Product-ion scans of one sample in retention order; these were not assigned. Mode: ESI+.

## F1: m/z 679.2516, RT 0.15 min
[163.073, 2];[337.104, 54];[338.109, 11];[365.137, 100];[366.137, 26];[367.142, 3]

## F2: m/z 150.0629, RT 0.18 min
[77.039, 16];[95.049, 34];[105.035, 100];[106.048, 5];[150.063, 5]

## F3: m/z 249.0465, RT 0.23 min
[101.007, 35];[119.018, 80];[129.003, 61];[131.020, 47];[137.027, 29];[143.017, 48];[147.014, 100];[149.027, 26];[161.030, 60];[173.029, 40]

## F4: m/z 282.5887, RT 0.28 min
[127.039, 29];[143.019, 49];[147.039, 31];[155.019, 50];[161.029, 67];[173.030, 100];[183.051, 35];[185.030, 59];[192.055, 52];[203.039, 40]

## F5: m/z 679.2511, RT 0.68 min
[337.105, 51];[338.111, 8];[365.137, 100];[366.140, 19];[367.137, 3]

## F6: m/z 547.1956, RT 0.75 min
[233.079, 12];[234.081, 3];[337.105, 100];[338.107, 18];[339.111, 2]

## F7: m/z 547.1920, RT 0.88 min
[233.079, 14];[337.104, 100];[338.109, 19];[339.109, 3]

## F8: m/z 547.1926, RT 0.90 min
[233.079, 13];[337.104, 100];[338.109, 19];[339.109, 3];[365.136, 3]

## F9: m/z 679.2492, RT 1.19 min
[337.105, 50];[338.108, 9];[365.136, 100];[366.138, 22];[367.144, 5]

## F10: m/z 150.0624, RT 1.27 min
[77.023, 5];[77.038, 18];[95.049, 28];[105.034, 100];[106.038, 13]

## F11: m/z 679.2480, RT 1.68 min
[337.104, 53];[338.105, 8];[339.109, 2];[365.135, 100];[366.139, 17];[367.141, 2]

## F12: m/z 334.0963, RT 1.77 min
[105.032, 28];[106.037, 3];[137.061, 3];[149.059, 100];[150.062, 8];[167.071, 3];[215.023, 5];[259.048, 4];[261.024, 4]

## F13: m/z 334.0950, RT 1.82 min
[105.032, 25];[106.035, 5];[137.060, 6];[149.059, 100];[150.063, 10];[167.069, 5];[197.014, 4];[215.023, 5];[261.025, 2]

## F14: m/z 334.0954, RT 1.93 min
[105.033, 40];[137.057, 4];[149.059, 100];[150.063, 7];[151.064, 3];[167.069, 3];[197.009, 5];[215.018, 4];[261.025, 3];[285.065, 3]

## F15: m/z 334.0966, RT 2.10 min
[105.032, 21];[106.039, 2];[137.058, 3];[149.059, 100];[150.062, 11];[178.999, 2];[197.011, 2];[215.021, 5]

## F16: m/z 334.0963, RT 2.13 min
[105.033, 29];[149.059, 100];[150.063, 10];[179.000, 2];[215.023, 4]

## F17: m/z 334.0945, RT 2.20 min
[105.033, 26];[137.059, 2];[149.058, 100];[150.062, 10];[151.064, 3];[167.071, 3];[197.014, 3];[215.020, 5]

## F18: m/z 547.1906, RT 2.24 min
[233.078, 15];[234.080, 3];[337.104, 100];[338.107, 18];[339.110, 4]

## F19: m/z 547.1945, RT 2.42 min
[233.079, 16];[234.081, 3];[337.104, 100];[338.108, 24];[339.113, 3]

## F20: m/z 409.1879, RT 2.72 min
[243.053, 4];[391.192, 75];[392.197, 10];[407.187, 44];[409.193, 100]

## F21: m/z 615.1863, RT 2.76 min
[301.070, 12];[335.103, 2];[337.103, 100];[338.108, 15];[409.182, 4]

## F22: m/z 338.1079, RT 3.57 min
[135.085, 36];[149.062, 40];[245.077, 32];[263.084, 49];[267.154, 47];[321.164, 36];[336.197, 36];[338.105, 100]

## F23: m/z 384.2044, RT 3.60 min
[89.058, 16];[133.083, 7];[181.048, 11];[251.083, 12];[277.098, 10];[365.193, 9];[381.190, 10];[381.697, 28];[382.195, 15];[384.205, 100]

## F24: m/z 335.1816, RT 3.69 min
[105.033, 66];[149.059, 33];[163.027, 19];[179.001, 18];[181.039, 16];[197.011, 37];[215.021, 61];[230.069, 100];[267.054, 35];[285.064, 47]

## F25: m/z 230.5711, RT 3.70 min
[95.049, 12];[105.033, 100];[149.059, 60];[150.062, 9];[160.990, 15];[179.001, 31];[197.011, 53];[198.016, 8];[215.022, 93];[216.025, 8]

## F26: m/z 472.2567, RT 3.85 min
[89.059, 18];[133.086, 10];[177.109, 11];[233.079, 26];[261.110, 22];[265.141, 10];[267.120, 8];[469.245, 35];[469.744, 11];[472.256, 100]

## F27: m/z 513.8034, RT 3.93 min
[89.059, 79];[133.083, 85];[144.074, 47];[155.102, 38];[177.110, 66];[211.170, 45];[221.137, 40];[233.073, 53];[305.137, 100];[511.268, 49]

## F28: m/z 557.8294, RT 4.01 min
[89.058, 57];[133.084, 50];[149.060, 29];[166.087, 29];[177.111, 52];[259.082, 42];[277.096, 100];[337.104, 32];[555.187, 69];[555.288, 27]

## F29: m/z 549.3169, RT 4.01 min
[133.084, 6];[233.078, 17];[325.105, 3];[337.104, 100];[338.108, 21];[339.111, 3];[547.260, 3]

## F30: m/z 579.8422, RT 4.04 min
[89.059, 38];[133.086, 60];[144.074, 39];[166.089, 51];[267.151, 56];[337.101, 100];[365.136, 47];[391.190, 26];[577.262, 24];[577.316, 46]

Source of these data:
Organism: Homo sapiens
Acquired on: maXis
Preparation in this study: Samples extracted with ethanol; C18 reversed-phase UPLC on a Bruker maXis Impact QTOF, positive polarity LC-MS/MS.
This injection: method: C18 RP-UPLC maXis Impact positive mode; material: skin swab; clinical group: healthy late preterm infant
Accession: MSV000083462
